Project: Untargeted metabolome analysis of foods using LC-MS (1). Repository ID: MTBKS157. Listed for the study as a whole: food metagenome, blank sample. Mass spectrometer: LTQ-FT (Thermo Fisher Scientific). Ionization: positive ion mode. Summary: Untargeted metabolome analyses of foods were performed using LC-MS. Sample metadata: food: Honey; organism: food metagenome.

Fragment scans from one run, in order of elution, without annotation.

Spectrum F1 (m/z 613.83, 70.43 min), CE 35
[321.1388,12], [336.2880,11], [386.2241,9], [395.0611,56], [409.3399,21], [412.3615,19], [433.1719,36], [437.3074,19], [449.1343,16], [470.3944,33], [472.0211,18], [483.2886,18], [484.9986,52], [496.2007,16], [525.5511,25], [533.8491,22], [542.0692,24], [547.7813,61], [553.4808,12], [555.4479,13], [567.3071,11], [568.9261,60], [570.6060,13], [572.3344,42], [594.7607,41], [596.0076,100], [596.9227,76], [598.3295,17].

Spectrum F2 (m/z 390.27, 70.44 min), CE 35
[219.1823,3], [222.0211,2], [255.1487,5], [262.9388,2], [265.8158,3], [274.2258,4], [276.1205,2], [288.2984,4], [301.2105,4], [305.3591,3], [309.2248,3], [313.0120,3], [324.8259,3], [329.3829,2], [330.2875,6], [332.1678,2], [341.2696,100], [348.6800,7], [355.2939,46], [359.1006,19], [372.1944,39], [373.2509,45], [375.3410,4], [381.0384,13].

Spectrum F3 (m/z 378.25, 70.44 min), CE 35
[140.9895,5], [144.8512,24], [150.8840,6], [164.9117,6], [169.0181,9], [187.2019,11], [193.2184,10], [197.9523,9], [238.1479,15], [240.2670,9], [251.9290,12], [254.0021,8], [276.1054,6], [286.3508,7], [289.2073,17], [291.2267,11], [298.2043,5], [321.2079,10], [330.3810,11], [334.2696,6], [336.8260,6], [342.7744,41], [347.0779,14], [354.8398,7], [359.4421,16], [360.2048,100], [361.0815,78], [369.3387,22].

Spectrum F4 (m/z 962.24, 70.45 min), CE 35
[282.8572,100], [570.8651,96], [674.4755,42], [838.7005,39], [944.7700,96].

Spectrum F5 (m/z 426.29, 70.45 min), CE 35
[171.0360,26], [184.9702,21], [204.2010,10], [225.1961,32], [245.0578,17], [268.2245,14], [270.8512,10], [299.0930,19], [301.0045,31], [307.3485,14], [311.2943,11], [312.2136,28], [339.2827,20], [343.1223,30], [366.3893,67], [367.2840,32], [373.0612,14], [379.0753,48], [382.2707,23], [390.7697,37], [391.3875,10], [394.7994,65], [407.1118,50], [407.9612,100], [409.3691,48], [411.1828,25], [413.1485,31], [417.3610,37].

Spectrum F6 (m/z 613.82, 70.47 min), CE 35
[232.2193,43], [293.2908,18], [321.2542,13], [361.3436,43], [416.7474,14], [425.4970,43], [433.3046,18], [434.4147,55], [448.4039,26], [452.4172,30], [478.3188,27], [496.1296,28], [516.5768,24], [523.7039,43], [533.4037,22], [539.5356,18], [541.4483,45], [553.2404,25], [563.9593,32], [567.2436,58], [568.7287,14], [575.2775,26], [577.1823,51], [593.3615,34], [595.3654,94], [596.2628,100], [596.9196,53], [604.5326,81].

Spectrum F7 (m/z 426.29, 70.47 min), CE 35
[168.0951,4], [179.2303,3], [209.1550,9], [212.9323,3], [243.1978,8], [245.1569,3], [265.0885,4], [271.7183,9], [292.0250,8], [292.8423,5], [293.7879,5], [321.1260,13], [336.3808,31], [349.0693,9], [351.2032,2], [354.0371,4], [358.9891,5], [368.2119,3], [373.1239,16], [381.3198,7], [383.1085,5], [390.4325,8], [404.2776,24], [408.2878,100], [409.2206,31].

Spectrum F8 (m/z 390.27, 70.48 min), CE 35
[146.9859,6], [156.0036,5], [163.0429,4], [189.0414,3], [201.0632,4], [234.0367,3], [238.1588,4], [251.3097,5], [270.2456,6], [284.8745,7], [296.9314,8], [300.2272,12], [305.1879,2], [315.3401,4], [341.2174,100], [349.0965,16], [355.2259,73], [359.2165,5], [363.2797,9], [372.9936,64], [381.3526,2].

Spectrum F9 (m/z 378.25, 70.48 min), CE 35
[121.1248,7], [125.0557,7], [126.9324,6], [141.0899,5], [151.0967,8], [164.8087,5], [192.0355,9], [198.0450,6], [205.2228,8], [209.0851,6], [219.0447,6], [268.2112,5], [283.1105,5], [285.1705,5], [288.1074,15], [289.1906,6], [300.3477,9], [307.2022,6], [309.0180,6], [310.9161,6], [319.2739,5], [329.1917,10], [332.2144,7], [342.8908,13], [347.1952,9], [356.3421,11], [360.1514,100], [360.9079,17].

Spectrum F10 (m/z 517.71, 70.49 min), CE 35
[262.1918,13], [329.3765,32], [356.2287,14], [373.1844,10], [383.3864,7], [388.4529,12], [401.1423,25], [427.3327,18], [471.1730,27], [473.7421,49], [475.6570,6], [480.9131,46], [482.3061,19], [499.2252,100], [499.8667,54], [500.6750,7].

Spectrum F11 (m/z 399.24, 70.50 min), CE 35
[165.1172,3], [201.0564,3], [213.1278,8], [224.8215,5], [227.0977,9], [239.1705,4], [250.9382,4], [254.1732,4], [267.2538,4], [282.0956,3], [284.9677,3], [307.1769,3], [309.1483,15], [311.2226,19], [324.0912,3], [337.0651,14], [338.6598,28], [361.1776,3], [371.2289,8], [381.2242,100], [382.2182,7].

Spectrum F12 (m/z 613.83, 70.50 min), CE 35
[349.3331,23], [353.0642,36], [358.9290,13], [406.4569,20], [407.3469,22], [426.9720,21], [431.3091,9], [437.7279,25], [443.1533,17], [451.2094,20], [474.0961,28], [481.5585,13], [494.3671,9], [539.2302,16], [559.7031,17], [566.6303,10], [568.2310,16], [571.6656,52], [595.1224,100], [596.2432,55].

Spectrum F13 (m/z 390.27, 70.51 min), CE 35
[159.1491,3], [177.1687,4], [181.0190,3], [199.1994,5], [228.0791,7], [241.2472,5], [242.0794,3], [255.1209,3], [275.3307,6], [299.9773,5], [300.8234,3], [314.3897,3], [315.3062,8], [319.3242,5], [323.1916,9], [327.2315,3], [337.3397,3], [341.3070,100], [346.9783,7], [355.4018,42], [358.0877,6], [359.1439,40], [362.7978,9], [371.4111,12], [372.3532,39], [373.3108,15], [380.9442,9], [383.9168,4].

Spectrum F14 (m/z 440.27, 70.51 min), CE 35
[162.9973,15], [186.8723,13], [191.9801,9], [214.9552,16], [225.2675,15], [241.1756,21], [249.2892,11], [252.1660,14], [253.0601,13], [259.0674,13], [267.1631,8], [325.0524,12], [346.1490,13], [370.7173,13], [374.1938,9], [384.0840,18], [390.9016,22], [394.0644,29], [396.4008,43], [398.4212,27], [399.1301,22], [404.3654,17], [405.1101,12], [412.3612,15], [418.2060,29], [422.2319,100], [422.9875,48], [430.7118,20].

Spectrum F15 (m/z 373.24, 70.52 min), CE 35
[154.0866,11], [156.8596,8], [160.9447,4], [183.1566,4], [189.0943,2], [197.0365,3], [233.1201,8], [239.1275,7], [241.0563,7], [242.9949,3], [253.1567,7], [274.2621,3], [281.2301,20], [282.8428,48], [285.0861,5], [297.3517,4], [299.2339,9], [310.3550,6], [313.2722,19], [322.9234,10], [327.0608,13], [329.3301,13], [337.2558,6], [345.2467,13], [351.8791,4], [355.3156,100], [356.2526,25].

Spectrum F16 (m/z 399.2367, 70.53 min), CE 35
[212.0815,3], [227.0606,3], [240.2603,4], [254.8929,5], [257.1346,7], [258.7563,2], [265.1817,6], [271.0528,13], [282.2732,2], [283.0605,10], [285.0805,6], [289.3547,4], [299.1346,10], [304.2431,3], [307.2454,7], [308.8365,9], [311.1774,26], [318.3037,3], [321.1548,3], [324.2185,3], [325.3128,16], [341.0962,3], [349.3233,5], [353.4344,11], [363.2473,18], [380.3015,17], [381.3885,100], [389.9916,14].

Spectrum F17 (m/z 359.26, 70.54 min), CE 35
[227.0529,3], [239.1178,3], [240.1020,3], [247.1554,8], [255.1638,3], [261.0632,2], [268.9907,10], [273.2150,2], [300.0690,4], [312.2827,4], [315.2639,9], [323.2873,10], [341.2558,100], [342.1276,3], [350.4128,3].

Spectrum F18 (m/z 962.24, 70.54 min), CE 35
[362.3190,96], [373.8065,24], [491.4675,37], [508.3570,98], [577.5743,26], [734.3011,24], [796.5506,100], [926.8494,61].

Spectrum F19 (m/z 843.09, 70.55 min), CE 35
[437.1610,38], [449.1481,23], [593.6091,30], [610.1673,24], [611.3640,10], [621.7617,90], [670.7321,47], [725.9443,39], [729.2594,13], [742.4916,72], [758.4722,32], [773.4516,30], [807.2676,9], [813.4946,22], [821.3997,84], [824.5275,18], [833.5753,100].

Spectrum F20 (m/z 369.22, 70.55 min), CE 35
[136.9966,5], [151.0901,7], [175.0966,4], [191.0168,4], [193.1400,11], [207.2602,8], [211.0774,4], [216.1970,4], [227.0551,13], [229.1259,5], [235.2723,8], [240.9833,13], [253.2061,8], [267.2917,10], [276.9834,5], [281.1673,25], [295.2845,11], [307.1236,5], [311.0250,5], [315.3821,9], [323.0254,10], [325.1472,6], [327.2010,9], [333.0951,17], [335.1830,6], [351.1616,100], [352.0650,6], [360.0857,9].

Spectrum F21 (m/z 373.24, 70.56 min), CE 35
[140.8999,2], [152.9439,3], [199.9581,16], [206.9935,3], [211.0470,8], [216.9652,4], [235.1867,5], [265.2232,6], [275.2808,4], [277.0315,4], [281.2547,8], [283.1703,36], [285.0132,6], [295.0337,4], [296.0634,4], [307.2354,3], [309.2693,8], [310.9285,3], [313.2271,7], [329.2740,8], [337.3905,10], [342.2758,4], [344.9974,5], [350.1510,3], [355.1879,100], [356.1502,7], [358.1502,7], [363.8371,25].

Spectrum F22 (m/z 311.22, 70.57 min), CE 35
[169.0411,3], [181.1344,3], [185.0360,3], [189.2307,3], [199.1904,3], [211.0879,3], [220.8587,4], [223.1585,5], [236.8231,2], [251.2264,7], [253.2636,6], [265.2912,10], [269.1581,3], [275.1083,16], [283.0699,5], [293.2608,100].

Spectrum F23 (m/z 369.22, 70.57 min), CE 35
[137.0764,4], [165.0632,8], [183.0660,5], [197.0673,5], [207.2072,8], [223.1195,10], [227.0817,8], [235.2874,9], [239.0550,4], [240.0291,8], [248.0031,4], [249.2819,4], [252.9281,5], [255.0265,6], [267.1955,17], [277.3222,4], [281.0966,30], [291.2039,4], [295.0919,9], [305.3812,4], [309.2237,9], [323.3263,17], [324.2091,4], [327.1907,11], [333.2288,28], [341.2261,5], [351.2009,100], [352.2617,11].

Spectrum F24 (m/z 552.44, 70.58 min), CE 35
[207.2177,11], [210.9637,7], [334.2224,9], [343.0229,4], [379.2238,46], [408.8873,5], [411.2457,29], [456.1956,16], [473.4708,12], [475.0331,7], [489.2215,15], [490.2208,20], [504.3815,13], [506.0635,41], [508.5090,100], [509.4965,25], [510.4042,7], [534.4183,64], [535.4412,16], [536.1234,8].

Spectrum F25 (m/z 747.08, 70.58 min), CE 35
[376.9528,54], [398.8938,32], [452.0021,31], [501.1273,54], [511.9012,100], [519.1328,11], [535.5071,18], [545.3234,99], [556.2598,31], [573.4634,9], [575.3262,75], [582.3200,23], [592.9123,22], [613.4706,25], [615.2113,17], [626.2247,55], [648.5970,10], [650.6520,44], [658.2122,9], [695.4526,23], [701.6222,13], [703.6742,21], [710.3511,9], [712.0153,12], [715.3630,38], [728.5132,28], [729.4139,81].

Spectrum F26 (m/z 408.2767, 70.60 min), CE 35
[125.8881,6], [143.1540,5], [162.0640,5], [198.8365,10], [243.1524,12], [249.2062,4], [265.2668,13], [273.1654,6], [287.2773,12], [290.2852,5], [307.2517,4], [318.1745,15], [328.2413,7], [332.7410,8], [345.2604,6], [345.9192,6], [350.4340,5], [355.2357,6], [362.3277,22], [364.3615,11], [367.2631,20], [373.2353,16], [375.2886,7], [377.9142,23], [380.3754,8], [381.0055,10], [390.2342,100], [391.2384,36].

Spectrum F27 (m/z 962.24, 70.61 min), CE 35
[532.6659,53], [779.4468,37], [781.1512,100], [804.1923,98], [805.1533,41], [816.1432,66], [919.1401,80], [925.6569,93], [943.9023,34].

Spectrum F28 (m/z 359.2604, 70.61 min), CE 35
[165.8951,5], [169.0651,2], [190.8890,5], [200.0699,3], [202.8778,2], [221.2589,3], [222.0691,2], [238.2294,3], [245.2688,3], [251.2102,37], [255.1859,10], [257.2048,2], [265.0483,8], [269.1289,6], [299.1874,5], [301.3510,12], [310.2079,6], [313.3037,16], [319.2082,2], [323.2497,7], [327.3407,3], [328.2749,3], [341.3093,100].

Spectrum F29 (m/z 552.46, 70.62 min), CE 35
[204.9893,11], [222.2377,30], [255.1784,15], [287.2623,69], [294.8540,15], [309.0773,29], [335.9059,13], [347.3356,56], [354.8382,19], [371.3533,9], [390.3529,28], [437.2255,15], [439.2177,22], [459.5352,30], [464.4227,11], [481.2515,20], [483.2896,10], [502.9380,33], [507.3919,8], [508.6191,100], [509.4070,25], [516.1346,43], [517.4619,9], [535.0900,63], [535.6926,46].

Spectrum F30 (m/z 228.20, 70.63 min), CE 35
[94.9208,2], [151.1250,4], [175.1597,54], [193.1546,100], [210.1794,31], [211.1082,75].
